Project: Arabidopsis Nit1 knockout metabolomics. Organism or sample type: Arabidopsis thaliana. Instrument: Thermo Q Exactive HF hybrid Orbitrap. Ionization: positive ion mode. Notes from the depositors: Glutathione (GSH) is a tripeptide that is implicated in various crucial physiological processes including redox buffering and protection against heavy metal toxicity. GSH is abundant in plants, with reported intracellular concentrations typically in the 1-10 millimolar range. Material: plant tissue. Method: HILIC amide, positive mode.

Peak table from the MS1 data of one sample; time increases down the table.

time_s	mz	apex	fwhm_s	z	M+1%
61	116.0530	9.7e5	2	-	-
61	164.1071	9.5e5	2	-	-
61	258.1338	2.1e6	2	-	-
61	117.0911	1.0e6	2	-	-
62	180.1595	4.4e6	2	1	8
62	118.0652	1.9e6	7	-	-
62	201.0483	1.4e6	2	-	-
62	184.1334	1.1e6	2	-	-
62	279.1561	2.2e6	2	-	-
62	432.2385	1.3e6	2	1	36
62	256.0801	1.1e6	2	-	-
62	250.1780	9.8e5	2	-	-
63	279.0937	1.5e6	2	1	23
63	92.0370	1.1e6	4	-	-
63	204.1419	5.9e6	2	1	10
63	239.1280	4.4e6	2	1	10
63	259.1079	3.9e6	2	1	16
63	187.1153	3.8e6	2	1	12
63	191.1279	3.4e6	2	1	8
63	214.1802	2.7e6	2	-	-
63	256.1544	2.4e6	2	1	13
63	208.1545	2.4e6	2	1	6
63	115.0755	1.6e6	3	-	-
63	160.0758	1.4e6	2	-	-
63	341.2914	1.3e6	2	-	-
63	172.1466	1.3e6	2	-	-
63	146.0601	1.0e6	2	-	-
63	166.1439	6.0e6	2	1	9
63	107.0704	2.2e6	4	1	4
63	89.0598	1.7e6	2	-	-
63	360.1458	1.0e6	2	-	-
64	183.1017	3.7e6	2	1	9
64	218.1389	2.4e6	2	1	10
64	190.1262	1.8e6	2	-	-
64	200.1648	1.4e6	2	-	-
64	173.0996	1.4e6	2	-	-
64	243.9954	1.1e6	2	-	-
64	142.1228	2.0e6	2	-	-
64	235.1366	1.5e6	2	-	-
64	128.1070	1.1e6	3	-	-
65	224.1080	2.2e6	2	1	11
65	240.0818	1.5e6	2	-	-
65	172.0969	1.3e6	3	-	-
65	251.1854	4.8e6	2	1	13
65	247.1840	2.8e6	2	1	15
65	138.1278	1.5e6	2	-	-
66	128.0529	2.1e6	2	-	-
66	135.1016	4.4e6	3	1	6
66	169.1337	1.9e6	2	-	-
66	130.1591	1.6e6	7	-	-
66	222.1126	1.5e6	2	-	-
66	130.0652	1.3e6	3	-	-
66	111.0918	9.9e5	4	-	-
67	179.0349	4.5e6	2	-	-
67	355.0640	4.0e6	2	-	-
67	223.0935	3.4e6	2	-	-
67	71.9905	3.0e6	2	-	-
67	131.0605	1.8e6	2	-	-
67	118.0685	1.4e6	2	-	-
67	98.0602	1.3e6	2	-	-
67	124.1121	1.1e6	2	-	-
67	200.0176	1.1e6	2	-	-
67	109.1013	1.1e6	3	1	10
67	172.1333	8.6e6	3	1	10
67	118.0322	4.2e6	1	-	-
67	164.0200	3.1e6	2	-	-
67	118.0652	1.9e6	3	-	-
67	86.0601	1.3e6	2	-	-
67	155.1067	1.2e6	3	-	-
67	607.2917	9.7e5	3	1	53
68	118.0322	4.2e6	1	-	-
68	80.0495	1.8e6	2	-	-
68	180.0689	4.6e6	2	1	6
68	111.1169	1.0e6	2	-	-
69	103.0577	5.9e6	2	-	-
69	144.0479	2.2e6	2	-	-
69	148.0791	2.0e6	2	-	-
69	157.1337	1.6e6	2	-	-
69	124.0758	3.3e6	2	1	8
69	158.1177	9.6e5	4	-	-
70	175.1330	6.0e6	2	1	9
70	89.0598	2.6e6	1	-	-
70	260.0590	1.9e6	2	1	14
70	238.2014	5.6e6	2	1	12
70	103.0754	4.0e6	1	-	-
70	116.0707	1.7e6	3	-	-
70	103.0577	1.0e6	2	-	-
70	89.0598	3.2e6	2	-	-
70	216.1959	3.0e6	2	1	14
70	177.0945	1.0e6	2	-	-
71	124.0395	1.8e6	2	-	-
71	165.1123	1.6e6	2	-	-
71	205.1371	2.6e6	2	-	-
71	154.1227	1.8e6	2	-	-
71	181.0261	1.6e6	2	-	-
71	186.1126	1.5e6	2	-	-
71	130.0864	1.5e6	2	-	-
71	96.0808	1.4e6	2	-	-
71	92.0370	1.1e6	8	-	-
71	146.9804	1.1e6	8	-	-
71	198.0526	1.1e6	2	-	-
72	88.0758	5.9e6	3	1	4
72	126.0914	4.3e6	2	-	-
72	416.0658	7.5e6	2	1	20
72	123.1169	3.0e6	2	1	9
72	147.0474	3.0e6	2	-	-
72	144.9823	2.6e6	8	-	-
72	169.1224	1.7e6	1	-	-
72	402.0501	1.5e6	2	-	-
72	107.0856	1.2e6	2	-	-
72	418.0812	1.2e6	2	-	-
72	244.1545	1.1e6	2	-	-
73	256.1697	1.0e6	3	-	-
73	191.1214	7.5e6	3	1	10
73	221.0922	6.3e6	2	1	11
73	184.0195	4.7e6	2	-	-
73	219.1050	1.8e6	2	-	-
73	145.1192	1.0e6	2	-	-
73	65.0057	9.8e5	1	-	-
74	291.1197	7.4e6	2	-	-
74	61.0109	6.8e6	2	-	-
74	147.0604	3.5e6	2	-	-
74	245.1320	3.1e6	2	-	-
74	63.9982	1.7e6	2	-	-
74	82.0651	1.7e6	3	-	-
74	146.5490	1.2e6	2	-	-
74	85.0108	1.2e6	3	-	-
74	145.5804	1.1e6	2	-	-
74	81.0336	1.1e6	2	-	-
74	75.0264	1.1e6	2	-	-
74	149.0743	3.8e6	2	-	-
74	145.5777	1.0e6	2	-	-
75	157.0837	3.9e6	3	1	5
76	130.0653	4.2e6	2	1	9
76	117.0911	3.1e6	2	-	-
76	216.1596	9.8e5	2	-	-
76	152.1282	8.0e6	3	1	6
76	135.1016	7.2e6	3	1	5
77	226.1803	8.0e6	2	1	13
77	792.5624	4.0e6	2	1	49
77	103.0867	2.2e6	2	-	-
77	585.4518	2.2e6	2	1	41
77	173.0810	1.2e6	2	-	-
78	149.0632	3.0e6	2	1	8
78	769.4864	1.2e6	2	1	44
78	785.4605	1.2e6	2	1	40
78	139.0867	1.0e6	2	-	-
78	142.0863	1.4e6	1	1	19
78	236.1139	1.4e6	2	-	-
78	102.0551	1.2e6	3	-	-
78	104.0707	1.0e6	2	-	-
79	191.0816	2.5e6	2	1	12
79	172.0969	1.4e6	3	1	8
79	92.0370	1.4e6	2	1	4
79	142.0864	3.6e6	2	1	7
79	230.1754	2.7e6	2	-	-
80	212.1648	1.9e6	3	1	13
80	143.1180	1.0e6	2	-	-
80	174.1491	9.8e5	2	-	-
80	400.1243	8.5e6	2	1	18
80	200.1283	3.5e6	2	-	-
81	374.0640	3.5e6	2	-	-
81	366.0767	1.8e6	2	1	15
81	381.1660	1.7e6	2	-	-
81	114.0551	4.1e6	1	-	-
81	193.1260	3.4e6	1	-	-
81	102.0551	1.7e6	3	-	-
81	250.0027	1.7e6	1	-	-
81	135.0475	1.6e6	3	-	-
81	198.1490	1.4e6	2	-	-
81	216.1596	1.4e6	1	-	-
82	142.1228	6.1e6	2	-	-
82	160.0758	4.4e6	2	1	11
82	237.0872	4.3e6	2	1	13
82	124.1123	2.6e6	2	-	-
82	209.0810	2.5e6	2	1	11
82	153.0911	2.0e6	2	-	-
82	210.1102	1.9e6	1	-	-
82	530.1874	1.8e6	2	-	-
82	152.1071	1.8e6	2	-	-
82	125.0962	1.5e6	2	-	-
82	252.0726	1.4e6	1	-	-
82	107.0856	1.4e6	2	-	-
82	165.1124	1.0e6	2	-	-
82	125.0711	1.0e6	3	-	-
82	243.0866	1.0e6	1	-	-
82	258.1703	9.8e5	2	-	-
82	156.1021	6.4e6	2	1	8
82	130.0653	4.3e6	2	-	-
82	335.1605	4.1e6	1	1	15
82	180.0691	3.6e6	2	-	-
82	174.1127	3.4e6	2	1	10
82	294.0289	3.3e6	2	-	-
82	97.0398	3.2e6	1	-	-
82	116.0707	2.2e6	2	-	-
82	118.0652	1.9e6	7	-	-
82	128.1071	1.8e6	2	-	-
82	137.0598	1.5e6	2	-	-
82	139.0755	1.3e6	2	-	-
82	187.1443	1.2e6	2	-	-
